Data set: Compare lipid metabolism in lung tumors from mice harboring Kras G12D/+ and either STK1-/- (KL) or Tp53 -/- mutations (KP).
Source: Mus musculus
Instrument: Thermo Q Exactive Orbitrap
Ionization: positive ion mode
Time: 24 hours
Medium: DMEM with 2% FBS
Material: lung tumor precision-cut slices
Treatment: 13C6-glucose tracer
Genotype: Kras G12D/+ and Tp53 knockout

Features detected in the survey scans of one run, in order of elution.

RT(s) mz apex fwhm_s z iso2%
621 831.495 3.1e6 5 1 13
621 855.525 2.6e6 6 1 8
621 890.563 2.5e6 6 1 -
621 873.536 1.2e6 6 - -
621 989.944 1.2e6 11 - -
621 895.518 9.8e5 6 1 -
621 837.515 8.4e5 5 1 -
621 536.467 3.1e6 6 1 23
621 796.548 1.0e6 6 1 -
622 663.518 2.1e6 5 1 66
622 653.485 6.9e6 6 1 45
622 650.475 5.0e6 6 1 31
622 659.505 2.9e6 5 1 87
622 657.498 2.8e6 6 - -
622 860.544 2.0e6 5 1 18
622 658.502 1.9e6 6 - -
622 807.496 1.1e6 5 1 15
622 847.747 1.1e6 31 - -
622 831.525 1.0e6 5 1 59
622 865.498 9.9e5 5 1 -
622 753.574 8.4e5 5 1 -
623 825.506 3.2e6 5 1 13
623 841.498 2.5e6 5 1 -
623 843.518 1.4e6 5 1 -
623 842.563 1.4e6 5 1 15
623 825.536 1.2e6 5 - -
623 850.541 1.1e6 7 1 -
623 786.574 1.1e6 6 1 -
623 590.480 1.0e6 5 1 -
623 667.532 9.6e5 6 1 68
623 758.599 8.1e5 5 1 -
623 801.506 8.1e6 5 1 13
623 836.543 4.9e6 5 1 14
623 819.516 3.4e6 5 1 14
623 783.495 3.0e6 5 1 15
623 807.526 2.2e6 5 1 14
623 854.538 1.7e6 6 - -
623 585.240 1.3e6 4 1 -
623 789.515 8.5e5 5 1 -
625 547.519 1.9e6 5 1 10
625 992.739 1.1e6 7 1 20
625 642.530 9.1e5 20 1 -
625 793.499 1.1e6 6 1 -
626 771.516 1.3e6 5 1 -
626 788.543 1.0e6 5 1 -
626 735.495 1.4e6 5 1 -
626 734.498 9.1e5 5 - -
627 540.503 8.7e6 5 1 6
627 621.375 2.7e6 5 1 8
627 776.580 2.6e6 8 - -
627 934.639 2.5e6 5 1 19
627 729.543 1.7e6 5 1 12
627 621.487 1.2e6 11 1 -
627 673.527 2.7e6 6 1 8
627 810.527 8.7e5 6 1 -
628 632.464 4.9e6 6 1 19
628 635.474 3.7e6 6 1 66
628 819.499 1.6e6 7 - -
628 639.488 1.2e6 5 1 -
628 860.526 8.5e5 5 1 -
628 597.487 8.3e6 6 1 10
628 857.517 3.1e6 5 1 -
628 600.497 2.6e6 5 1 8
628 777.584 1.2e6 8 - -
628 879.499 1.1e6 5 1 -
629 762.527 7.4e6 6 1 10
629 745.501 4.3e6 6 1 11
629 874.543 3.6e6 5 1 -
629 576.497 3.2e6 7 1 9
629 767.483 2.4e6 6 1 -
629 725.512 2.0e6 10 1 9
629 851.521 1.3e6 5 1 17
629 649.407 1.2e6 5 1 -
629 877.558 9.8e5 10 1 -
629 768.547 1.1e6 9 1 -
630 650.513 1.4e6 9 1 -
631 924.559 1.1e6 4 1 24
631 927.569 1.1e6 6 1 -
631 594.449 8.3e5 6 1 -
631 875.788 5.9e6 84 - -
631 664.602 1.3e6 28 - -
631 910.542 8.2e5 5 - -
632 876.559 1.9e6 6 - -
632 859.533 1.6e6 6 - -
632 879.569 2.1e6 5 1 10
632 903.569 1.9e6 7 1 15
632 862.541 1.6e6 6 1 -
633 886.541 1.6e6 6 1 -
633 884.543 1.2e6 7 - -
633 678.508 1.0e6 5 - -
633 526.482 8.1e6 5 1 15
633 712.512 4.0e6 5 1 9
633 695.485 2.8e6 5 1 11
633 536.515 2.5e6 5 1 -
633 534.509 2.2e6 5 1 -
633 538.522 2.2e6 5 1 -
633 717.467 1.6e6 5 1 -
633 546.549 1.5e6 4 1 -
633 540.528 1.5e6 5 1 -
633 548.556 1.4e6 5 1 -
633 530.495 1.3e6 5 - -
633 533.505 1.1e6 5 - -
633 542.535 1.1e6 5 - -
633 550.562 9.6e5 5 1 -
634 532.502 1.6e6 5 - -
634 718.531 1.5e6 5 1 18
634 544.542 1.3e6 5 1 -
634 701.506 1.2e6 5 - -
634 531.498 9.3e5 5 - -
634 860.543 1.8e6 5 1 -
634 673.589 1.4e6 18 1 -
635 814.544 4.7e6 5 1 15
635 621.376 2.9e6 5 1 -
635 786.527 2.5e6 5 1 -
635 623.385 1.9e6 5 1 -
635 680.522 1.3e6 5 1 15
635 671.503 1.1e6 6 1 -
635 723.527 1.1e6 5 1 -
635 566.454 1.0e6 5 1 -
635 759.495 2.4e6 5 1 14
635 720.517 2.4e6 6 1 9
635 769.500 1.6e6 6 1 -
635 763.511 1.1e6 6 1 72
635 655.381 8.5e5 5 1 -
636 777.506 4.5e6 5 - -
636 647.503 2.1e6 6 1 -
636 783.525 1.4e6 5 1 -
636 819.517 8.5e5 5 - -
636 668.633 4.7e6 30 1 -
636 795.516 3.1e6 6 1 14
636 809.517 2.6e6 7 1 -
636 836.543 2.3e6 5 1 -
636 826.543 2.0e6 7 1 23
636 817.499 1.2e6 6 1 -
636 719.568 1.2e6 6 1 19
636 843.515 9.2e5 11 - -
636 561.487 8.8e5 6 1 -
637 812.543 4.1e6 6 1 -
637 801.536 8.6e5 6 1 -
638 818.563 1.2e6 6 - -
638 746.600 9.8e5 8 1 -
638 700.490 3.8e6 6 1 12
638 793.498 2.8e6 4 1 -
638 711.495 2.2e6 5 1 12
638 703.500 1.6e6 6 1 -
638 729.505 1.6e6 5 1 18
638 747.516 1.5e6 5 1 -
638 777.535 1.3e6 5 1 -
638 748.607 1.2e6 7 1 107
639 794.563 2.6e6 5 1 -
639 781.532 9.7e5 15 1 -
640 684.517 1.2e6 12 - -
640 908.591 1.0e6 6 - -
640 687.527 1.5e6 7 1 73
640 559.520 1.3e6 6 - -
640 749.503 8.1e5 4 - -
641 679.500 8.4e6 12 1 23
641 562.530 3.6e6 6 1 -
641 564.537 3.4e6 6 1 -
641 743.482 3.3e6 5 1 -
641 558.517 1.7e6 5 - -
641 683.514 1.6e6 12 - -
641 685.520 1.5e6 12 - -
641 568.550 1.5e6 5 1 -
641 682.510 1.4e6 7 - -
641 686.524 1.2e6 7 - -
641 572.564 1.1e6 4 1 -
641 574.570 1.1e6 5 - -
641 557.514 8.9e5 7 - -
641 884.594 8.4e5 4 - -
641 608.464 6.9e6 6 1 11
641 744.547 5.0e6 6 1 10
641 727.521 3.3e6 6 1 -
641 838.559 3.2e6 9 1 18
641 560.524 2.9e6 5 - -
641 905.513 2.7e6 5 1 18
641 566.544 2.7e6 6 1 -
641 561.527 2.1e6 5 - -
641 724.510 1.3e6 5 - -
641 691.540 1.1e6 6 1 -
641 556.510 1.1e6 6 - -
641 756.586 1.1e6 5 - -
641 750.506 1.1e6 7 - -
641 844.579 9.3e5 7 - -
641 758.593 9.3e5 6 1 59
641 576.577 8.9e5 6 1 -
641 880.553 8.6e5 19 1 -
642 778.522 5.6e6 17 - -
642 803.521 5.6e6 6 1 14
642 821.532 2.9e6 6 1 17
642 785.510 2.7e6 6 1 18
642 741.537 2.4e6 5 1 23
642 809.541 2.0e6 5 1 -
642 876.791 1.9e6 32 - -
642 611.474 1.6e6 6 1 -
642 1604.025 1.2e6 4 1 52
642 908.523 9.0e5 6 - -
643 795.726 1.5e6 34 - -
643 1441.994 1.2e6 5 1 62
643 1769.066 1.1e6 4 1 -
643 1766.056 8.6e5 4 1 -
643 752.574 8.4e5 6 - -
643 766.521 4.3e6 6 1 13
643 909.588 4.2e6 6 1 -
643 750.565 2.8e6 5 - -
643 753.515 2.2e6 6 1 -
643 664.490 2.2e6 5 1 25
643 667.500 2.1e6 5 1 28
643 777.573 1.7e6 7 1 -
643 634.539 1.7e6 9 - -
643 636.546 1.6e6 10 1 -
643 638.553 1.5e6 9 - -
643 913.602 1.2e6 5 - -
643 771.552 1.1e6 5 - -
643 632.532 1.0e6 9 - -
643 757.529 8.5e5 6 - -
643 791.530 7.9e5 5 - -
644 779.525 3.4e6 15 - -
644 892.562 3.0e6 6 1 31
644 898.582 9.4e5 6 - -
644 630.525 8.9e5 5 1 -
644 915.608 8.9e5 5 1 77
644 922.775 1.4e6 26 - -
644 807.548 1.2e6 6 - -
644 587.503 8.7e5 6 1 -
645 753.573 3.1e6 5 1 24
645 610.539 2.7e6 6 - -
645 857.515 2.2e6 7 1 -
645 634.480 2.2e6 5 1 -
645 1718.058 2.0e6 5 1 73
645 889.601 1.5e6 6 - -
645 1742.057 1.2e6 6 1 64
645 555.292 1.2e6 7 - -
645 891.609 1.2e6 5 - -
645 870.570 1.1e6 6 1 103
645 637.490 9.4e5 5 1 -
645 1670.058 9.2e5 4 1 62
645 716.657 8.5e5 19 - -
645 688.490 8.3e5 5 - -
645 895.622 8.2e5 5 - -
645 614.553 2.8e6 8 1 -
645 737.511 2.5e6 5 - -
645 861.589 2.2e6 6 1 24
645 1694.058 1.6e6 5 1 68
645 733.530 1.6e6 5 - -
645 616.560 1.6e6 7 - -
645 606.526 1.3e6 5 - -
645 735.537 1.0e6 5 1 100
646 729.516 7.5e6 5 1 31
646 755.521 2.8e6 6 1 -
646 612.546 2.8e6 8 1 -
646 804.539 2.5e6 7 - -
646 865.552 2.3e6 5 1 43
646 773.532 1.6e6 5 1 -
646 790.559 1.4e6 5 - -
646 874.582 1.2e6 5 1 -
646 893.616 1.1e6 6 - -
646 607.529 1.0e6 6 - -
646 884.805 9.7e5 33 1 -
646 972.791 8.7e5 24 - -
646 743.530 8.2e5 5 - -
646 848.576 8.2e5 5 - -
646 774.563 8.8e6 17 1 13
646 839.545 5.1e6 5 1 15
646 870.754 4.3e6 39 1 23
646 709.529 4.2e6 5 1 86
646 885.589 4.2e6 6 1 36
646 868.562 4.1e6 5 1 -
646 856.572 4.0e6 6 1 13
646 773.616 3.2e6 8 1 -
646 1184.770 3.1e6 5 1 24
646 713.543 2.6e6 6 1 65
646 794.722 2.5e6 54 - -
646 880.774 2.4e6 37 1 -
646 844.562 2.3e6 6 1 42
646 928.832 2.2e6 26 1 -
646 882.578 2.2e6 5 1 39
646 608.533 2.1e6 5 1 -
646 611.542 1.8e6 5 - -
646 715.654 1.7e6 24 - -
646 856.774 1.7e6 18 - -
646 657.234 1.2e6 6 - -
646 893.674 1.2e6 5 1 -
646 770.532 9.6e5 9 - -
646 890.605 9.5e5 5 - -
646 728.511 8.9e5 6 - -
647 512.467 7.4e6 6 1 -
647 920.769 6.9e6 38 - -
647 647.422 3.8e6 5 1 -
647 930.790 2.9e6 29 1 23
647 881.514 2.4e6 6 1 -
647 800.580 2.3e6 8 1 -
647 974.816 1.6e6 36 1 -
647 767.596 1.3e6 6 1 -
647 734.533 1.2e6 5 - -
647 945.773 9.2e5 25 - -
647 850.581 8.4e5 8 - -
647 734.496 2.7e6 10 1 -
647 665.432 1.3e6 5 - -
648 732.566 1.5e6 5 - -
648 735.575 2.0e6 5 1 103
648 734.570 1.9e6 9 - -
648 731.562 1.9e6 5 - -
648 733.569 1.8e6 6 - -
648 540.497 8.4e5 4 - -
648 687.543 8.1e5 5 - -
649 801.536 5.5e6 4 1 10
649 537.487 3.0e6 4 1 -
649 728.552 2.2e6 5 - -
649 729.555 2.0e6 5 - -
649 730.559 2.0e6 4 - -
649 817.498 1.8e6 4 1 -
649 514.474 1.5e6 6 - -
649 798.563 1.4e6 10 - -
649 739.590 1.3e6 5 1 62
649 805.541 1.2e6 12 1 -
649 828.596 1.1e6 4 1 93
649 640.559 1.1e6 9 - -
649 1630.042 9.7e5 5 1 -
649 639.556 9.2e5 5 - -
649 712.644 8.8e5 24 - -
649 717.553 8.2e6 6 1 10
649 808.512 6.9e6 13 1 -
649 909.548 2.0e6 6 1 -
649 929.584 1.6e6 5 1 -
649 912.558 1.2e6 4 - -
649 826.591 8.9e5 7 1 -
650 926.574 3.2e6 5 1 26
650 828.563 2.3e6 5 1 -
650 652.528 2.0e6 10 - -
650 845.590 1.5e6 6 1 -
650 590.553 5.5e6 6 1 -
650 592.560 3.8e6 6 1 -
650 1542.026 2.8e6 4 1 50
650 582.526 1.9e6 6 - -
650 763.570 1.7e6 6 - -
650 585.536 1.7e6 5 - -
650 1548.047 1.5e6 4 1 39
650 767.583 1.0e6 6 - -
650 762.565 9.4e5 8 - -
650 1606.042 8.8e5 6 1 -
650 635.543 7.9e5 12 - -
651 1494.026 8.3e6 5 1 51
651 794.563 7.8e6 6 1 -
651 588.546 6.5e6 6 1 -
651 769.498 5.2e6 8 1 -
651 777.537 4.4e6 6 1 10
651 1500.046 4.3e6 4 1 38
651 1518.026 3.4e6 4 1 39
651 774.526 3.2e6 6 1 -
651 587.543 2.5e6 6 - -
651 782.602 2.1e6 6 1 73
651 594.567 1.3e6 7 - -
651 1608.055 1.2e6 6 1 67
651 752.535 1.2e6 5 - -
651 761.563 1.0e6 5 - -
651 804.595 9.1e5 5 - -
651 785.556 8.0e5 5 - -
651 1527.048 2.9e6 5 1 53
651 1524.046 1.9e6 5 1 38
651 1632.056 1.7e6 5 1 56
651 793.498 1.4e6 7 - -
651 1511.048 9.9e5 5 1 -
651 802.594 9.6e5 7 - -
651 1516.007 9.5e5 6 1 -
651 1551.050 8.4e5 5 1 -
652 791.552 6.1e6 5 1 19
652 881.585 5.2e6 10 1 -
652 864.558 4.6e6 10 - -
652 538.482 2.4e6 7 1 29
652 584.533 2.4e6 6 - -
652 786.517 1.5e6 8 - -
652 765.576 1.4e6 6 1 -
652 778.591 1.3e6 7 - -
652 779.594 1.2e6 5 - -
652 1533.070 1.1e6 5 1 40
652 887.604 1.1e6 9 - -
652 1506.066 8.6e5 3 1 -
652 795.587 8.3e5 4 - -
652 611.474 7.3e6 6 1 -
652 586.539 4.4e6 6 - -
652 613.481 3.3e6 6 1 -
652 615.488 2.0e6 6 1 54
652 911.604 1.6e6 6 1 31
652 583.529 1.4e6 6 - -
652 894.579 1.4e6 6 - -
652 1635.067 1.2e6 6 1 50
653 888.558 7.3e6 7 1 21
653 750.564 3.6e6 5 1 17
653 862.624 1.5e6 6 1 -
654 768.517 1.1e6 5 - -
654 744.516 9.9e5 7 1 -
654 916.599 9.3e5 5 - -
654 907.530 8.7e5 8 - -
654 690.506 2.5e6 9 1 -
654 785.542 2.2e6 5 1 -
654 693.516 1.3e6 12 - -
654 1244.785 1.2e6 5 - -
654 775.516 8.5e5 7 - -
655 760.512 8.8e6 13 1 12
